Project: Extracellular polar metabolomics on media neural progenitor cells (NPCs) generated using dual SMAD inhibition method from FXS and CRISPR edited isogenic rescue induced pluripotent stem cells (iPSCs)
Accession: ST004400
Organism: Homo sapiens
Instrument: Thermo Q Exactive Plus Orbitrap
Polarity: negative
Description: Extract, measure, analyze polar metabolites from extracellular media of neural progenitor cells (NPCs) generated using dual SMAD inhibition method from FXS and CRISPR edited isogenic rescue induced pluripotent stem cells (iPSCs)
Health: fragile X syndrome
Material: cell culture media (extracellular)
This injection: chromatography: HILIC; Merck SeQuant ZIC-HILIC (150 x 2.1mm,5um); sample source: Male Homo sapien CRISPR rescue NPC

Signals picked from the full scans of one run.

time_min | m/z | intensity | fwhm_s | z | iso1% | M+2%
4.38 | 151.070 | 8.0e4 | 6 | - | - | -
4.38 | 126.030 | 7.1e4 | 22 | - | - | -
4.38 | 149.993 | 6.2e4 | 9 | - | - | -
4.42 | 146.081 | 2.5e5 | 22 | - | - | -
4.42 | 393.070 | 1.1e5 | 19 | - | - | -
4.42 | 240.085 | 1.0e5 | 17 | - | - | -
4.42 | 95.013 | 9.0e4 | 23 | - | - | -
4.42 | 452.036 | 7.8e4 | 24 | 1 | 20 | -
4.43 | 437.214 | 2.4e5 | 13 | - | - | -
4.45 | 124.006 | 3.3e5 | 14 | - | - | -
4.45 | 94.976 | 9.8e4 | 27 | - | - | -
4.45 | 108.995 | 5.6e4 | 9 | - | - | -
4.47 | 106.980 | 5.0e5 | 119 | - | - | -
4.47 | 76.003 | 2.8e5 | 7 | - | - | -
4.47 | 470.046 | 2.7e5 | 21 | 1 | 23 | -
4.47 | 254.016 | 1.9e5 | 15 | - | - | -
4.47 | 79.029 | 1.0e5 | 9 | - | - | -
4.47 | 187.108 | 9.8e4 | 36 | - | - | -
4.47 | 165.066 | 9.2e4 | 22 | - | - | -
4.47 | 322.077 | 8.6e4 | 18 | 1 | 9 | -
4.47 | 218.111 | 8.5e4 | 7 | - | - | -
4.47 | 219.100 | 7.9e4 | 7 | - | - | -
4.47 | 117.054 | 6.9e4 | 11 | - | - | -
4.47 | 206.068 | 6.7e4 | 7 | - | - | -
4.47 | 296.100 | 6.5e4 | 26 | - | - | -
4.47 | 122.054 | 5.9e4 | 9 | - | - | -
4.49 | 392.069 | 5.6e5 | 22 | - | - | -
4.49 | 243.081 | 2.3e5 | 20 | - | - | -
4.49 | 98.035 | 1.4e5 | 16 | - | - | -
4.49 | 326.125 | 1.2e5 | 22 | 1 | 14 | -
4.49 | 115.014 | 1.2e5 | 10 | - | - | -
4.49 | 94.040 | 1.0e5 | 10 | - | - | -
4.49 | 104.024 | 9.1e4 | 10 | - | - | -
4.49 | 187.073 | 8.5e4 | 10 | - | - | -
4.49 | 93.044 | 8.4e4 | 9 | - | - | -
4.49 | 207.088 | 8.4e4 | 19 | - | - | -
4.49 | 123.030 | 8.3e4 | 9 | - | - | -
4.49 | 215.068 | 7.8e4 | 7 | - | - | -
4.49 | 201.089 | 7.7e4 | 9 | - | - | -
4.49 | 121.059 | 7.3e4 | 10 | - | - | -
4.49 | 106.043 | 7.0e4 | 6 | - | - | -
4.49 | 220.084 | 6.1e4 | 6 | - | - | -
4.52 | 158.054 | 8.8e4 | 9 | - | - | -
4.52 | 115.029 | 8.7e4 | 10 | - | - | -
4.52 | 144.019 | 7.3e4 | 9 | - | - | -
4.52 | 221.067 | 6.0e4 | 4 | - | - | -
4.52 | 175.025 | 6.0e4 | 20 | - | - | -
4.52 | 141.029 | 5.7e4 | 13 | - | - | -
4.52 | 188.082 | 5.6e4 | 6 | - | - | -
4.54 | 236.093 | 8.3e4 | 24 | - | - | -
4.54 | 187.081 | 5.9e4 | 7 | - | - | -
4.57 | 84.950 | 5.2e5 | 11 | - | - | -
4.57 | 94.982 | 9.2e4 | 9 | - | - | -
4.57 | 149.071 | 5.6e4 | 13 | - | - | -
4.59 | 100.998 | 6.9e4 | 7 | - | - | -
4.59 | 118.903 | 6.7e4 | 9 | - | - | -
4.59 | 146.045 | 6.0e4 | 7 | - | - | -
4.59 | 192.077 | 5.8e4 | 7 | - | - | -
4.61 | 190.036 | 1.4e5 | 24 | - | - | -
4.61 | 144.102 | 8.2e4 | 17 | - | - | -
4.61 | 143.070 | 7.2e4 | 46 | - | - | -
4.61 | 162.959 | 6.3e4 | 6 | - | - | -
4.61 | 218.092 | 6.2e4 | 7 | - | - | -
4.64 | 190.017 | 1.4e5 | 17 | - | - | -
4.64 | 138.055 | 7.4e4 | 20 | - | - | -
4.64 | 281.108 | 7.4e4 | 52 | - | - | -
4.64 | 206.046 | 7.3e4 | 17 | - | - | -
4.66 | 166.017 | 1.9e5 | 50 | - | - | -
4.66 | 109.028 | 9.2e4 | 80 | - | - | -
4.66 | 127.039 | 9.0e4 | 46 | - | - | -
4.66 | 248.023 | 8.9e4 | 19 | - | - | -
4.66 | 154.086 | 7.2e4 | 33 | - | - | -
4.66 | 154.050 | 6.5e4 | 10 | - | - | -
4.69 | 181.050 | 2.9e5 | 17 | - | - | -
4.69 | 130.050 | 1.8e5 | 30 | - | - | -
4.69 | 140.045 | 6.2e4 | 6 | - | - | -
4.71 | 241.072 | 6.2e4 | 151 | - | - | -
4.71 | 158.054 | 6.0e4 | 7 | - | - | -
4.71 | 154.061 | 5.8e4 | 10 | - | - | -
4.73 | 147.044 | 7.1e5 | 6 | - | - | -
4.73 | 100.984 | 1.1e5 | 56 | - | - | -
4.73 | 209.913 | 9.3e4 | 14 | - | - | -
4.73 | 236.105 | 7.8e4 | 122 | - | - | -
4.73 | 146.045 | 7.0e4 | 6 | - | - | -
4.73 | 462.174 | 6.5e4 | 11 | 1 | 20 | -
4.73 | 164.034 | 6.4e4 | 11 | - | - | -
4.73 | 103.002 | 6.3e4 | 11 | - | - | -
4.76 | 111.044 | 6.5e4 | 9 | - | - | -
4.78 | 279.039 | 3.3e5 | 13 | 1 | 17 | 33
4.78 | 140.071 | 1.3e5 | 41 | - | - | -
4.78 | 343.073 | 1.3e5 | 18 | 1 | 32 | -
4.78 | 193.090 | 6.8e4 | 24 | - | - | -
4.79 | 391.126 | 5.7e4 | 14 | - | - | -
4.81 | 243.062 | 7.0e5 | 14 | 1 | 11 | -
4.81 | 293.176 | 3.1e5 | 125 | 1 | 27 | -
4.81 | 180.066 | 2.7e5 | 19 | - | - | -
4.81 | 409.145 | 9.6e4 | 13 | 1 | 12 | -
4.81 | 221.068 | 6.0e4 | 4 | - | - | -
4.81 | 220.083 | 5.7e4 | 9 | - | - | -
4.83 | 351.133 | 5.4e5 | 17 | 1 | 21 | -
